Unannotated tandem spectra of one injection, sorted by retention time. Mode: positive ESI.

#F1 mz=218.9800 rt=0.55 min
84.9598/200
134.9989/329
153.0094/183
162.9939/363
172.9782/151
190.9888/1987
195.9730/156
200.9729/1002
218.9839/10000

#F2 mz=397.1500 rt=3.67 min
227.1071/5210
269.1169/5498
287.1282/6274
315.0858/5039
315.1228/9692
333.0974/5166
333.1347/9463
361.1317/9243
379.1452/10000
397.1553/7881

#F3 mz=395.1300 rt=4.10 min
285.1126/4348
313.1062/4026
313.1432/4302
331.1178/6338
331.1544/3706
349.1301/4065
359.1100/3738
377.1198/6006
377.1641/4622
395.1332/10000

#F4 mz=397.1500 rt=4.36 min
241.1226/4656
269.1174/4736
273.1119/4792
287.1275/6260
315.1219/8560
333.1342/9409
343.1179/4592
361.1288/10000
379.1374/8657
397.1448/8750

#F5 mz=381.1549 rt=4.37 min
215.1067/5498
229.1224/6523
257.1164/4915
271.1329/6797
299.1279/9990
317.1391/8643
335.1480/5923
345.1346/9932
363.1470/10000
381.1571/9956

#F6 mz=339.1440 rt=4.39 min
187.1121/6172
215.1071/5664
229.1221/8916
257.1175/6470
275.1281/10000
293.1389/5649
303.1231/7822
303.1589/6440
321.1351/8555
339.1463/9482

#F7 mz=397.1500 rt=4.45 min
245.1176/4912
269.1171/5479
273.1120/6060
287.1279/9355
315.1228/9189
333.1335/10000
351.1457/4900
361.1266/9780
379.1371/8828
397.1461/7212

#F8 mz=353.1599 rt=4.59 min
243.1013/5156
243.1384/5522
271.1325/6011
289.1076/5703
289.1435/9443
307.1182/5469
317.1386/8169
335.1134/5103
335.1512/9751
353.1620/10000

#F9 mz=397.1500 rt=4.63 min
241.1236/5601
269.1171/5469
273.1122/5063
287.1281/6987
315.1221/7822
333.1330/10000
343.1530/4863
351.1444/5679
361.1292/7925
379.1366/9629

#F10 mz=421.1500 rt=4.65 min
269.1179/1791
311.1275/2532
339.1603/2529
357.1310/3162
375.1441/2581
385.1225/2142
385.1667/1823
403.1322/4067
403.1900/2556
421.1445/10000

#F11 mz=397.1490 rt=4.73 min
173.0959/4924
227.1068/5757
241.1227/5747
269.1169/6782
287.1273/7749
315.1218/7900
315.1588/5000
333.1334/10000
361.1270/8164
379.1367/9360

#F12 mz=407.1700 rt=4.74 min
269.1172/2453
297.1477/3128
315.1228/2428
325.1434/3192
343.1554/4381
346.8533/2397
371.1525/3155
388.8655/2812
389.1627/5122
407.1743/10000

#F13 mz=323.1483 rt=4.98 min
95.0492/5278
119.0857/4233
159.1168/3694
203.1066/3621
217.1220/4031
259.1328/5527
287.1274/4441
291.1339/7480
305.1388/6948
323.1515/10000

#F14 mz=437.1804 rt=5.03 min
295.1322/4781
309.1483/5114
313.1440/5359
327.1588/5451
337.1421/5039
355.1542/7863
373.1668/10000
401.1615/8993
419.1297/4686
419.1753/8706

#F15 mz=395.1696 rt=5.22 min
229.1225/4219
243.1372/4058
271.1323/4399
285.1480/6226
313.1426/7422
331.1540/9224
359.1497/8071
377.1211/3901
377.1623/9473
395.1732/10000

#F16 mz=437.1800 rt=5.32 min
135.0807/2725
309.1475/2793
313.1420/4597
327.1588/2864
355.1545/5112
373.1654/4727
383.1508/3538
401.1578/4375
419.1731/6509
437.1863/10000

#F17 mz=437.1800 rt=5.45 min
157.1015/3655
313.1423/3364
327.1593/3782
337.1430/3645
355.1541/5752
373.1675/5737
383.1488/4094
401.1566/6016
419.1738/6465
437.1836/10000

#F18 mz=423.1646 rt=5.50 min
299.1275/5734
341.1383/8264
341.1701/8688
359.1494/9921
359.1865/5805
377.1567/5943
387.1387/7129
387.1847/5699
405.1490/10000
405.1958/5471

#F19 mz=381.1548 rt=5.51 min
271.1330/6699
299.1274/6465
317.1386/10000
317.1749/5063
345.1336/6245
345.1710/6421
363.1416/9370
363.1849/6060
363.2640/8032
381.1500/9058

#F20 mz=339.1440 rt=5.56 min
229.1227/1774
233.1165/1389
257.1173/1431
275.1276/2683
293.1372/2391
303.1220/1920
303.1581/1976
321.1331/2769
321.1696/2067
339.1419/10000

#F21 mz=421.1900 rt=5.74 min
109.0650/2009
297.1479/2076
339.1592/2915
343.1549/2014
357.1696/3186
375.1807/2067
385.1659/3303
403.1375/2323
403.1797/4304
421.1932/10000

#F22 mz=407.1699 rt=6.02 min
297.1478/2117
315.1576/1843
325.1803/2053
343.1542/3259
343.1916/1792
361.1657/2317
371.1886/1783
389.1545/3572
389.1974/2023
407.1657/10000

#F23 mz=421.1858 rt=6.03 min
145.1011/1769
175.1120/1655
297.1483/2198
311.1645/2233
339.1591/2443
357.1703/3818
375.1817/2927
385.1629/2471
403.1774/4290
421.1885/10000

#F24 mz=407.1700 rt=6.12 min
297.1482/1987
315.1589/2280
325.1438/2067
329.1390/1677
343.1545/3169
371.1449/2286
371.1898/2168
389.1546/3628
389.2045/2454
407.1652/10000

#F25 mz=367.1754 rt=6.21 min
117.0911/6636
243.1381/5625
257.1534/5806
285.1481/8296
303.1584/8335
313.1425/5244
331.1539/8525
332.1873/10000
349.1653/9731
367.1777/6763

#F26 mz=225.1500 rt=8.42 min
83.0856/1236
100.1120/10000
143.1179/1821
225.1492/6138

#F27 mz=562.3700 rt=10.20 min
104.1070/10000
132.1020/1859
562.3748/7407

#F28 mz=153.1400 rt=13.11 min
89.0020/3611
98.0073/1954
101.0113/841
111.9684/1182
112.0180/721
117.9596/1140
129.9791/629
135.9702/684
140.9755/399
153.1387/10000

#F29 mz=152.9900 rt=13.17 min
88.0043/832
88.9524/2164
89.0020/4910
98.0073/3038
100.0144/1140
111.9684/10000
112.0180/1102
117.9596/1532
129.9790/4933
135.9702/857

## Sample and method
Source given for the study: environmental samples
Mass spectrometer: Q Exactive
Sample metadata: extract: PPL solid-phase extraction, methanol elution; method: C18 reverse phase, positive ESI, Q Exactive; latitude and longitude as deposited: 34.85 N, 121.54 W; material: seawater dissolved organic matter
Study: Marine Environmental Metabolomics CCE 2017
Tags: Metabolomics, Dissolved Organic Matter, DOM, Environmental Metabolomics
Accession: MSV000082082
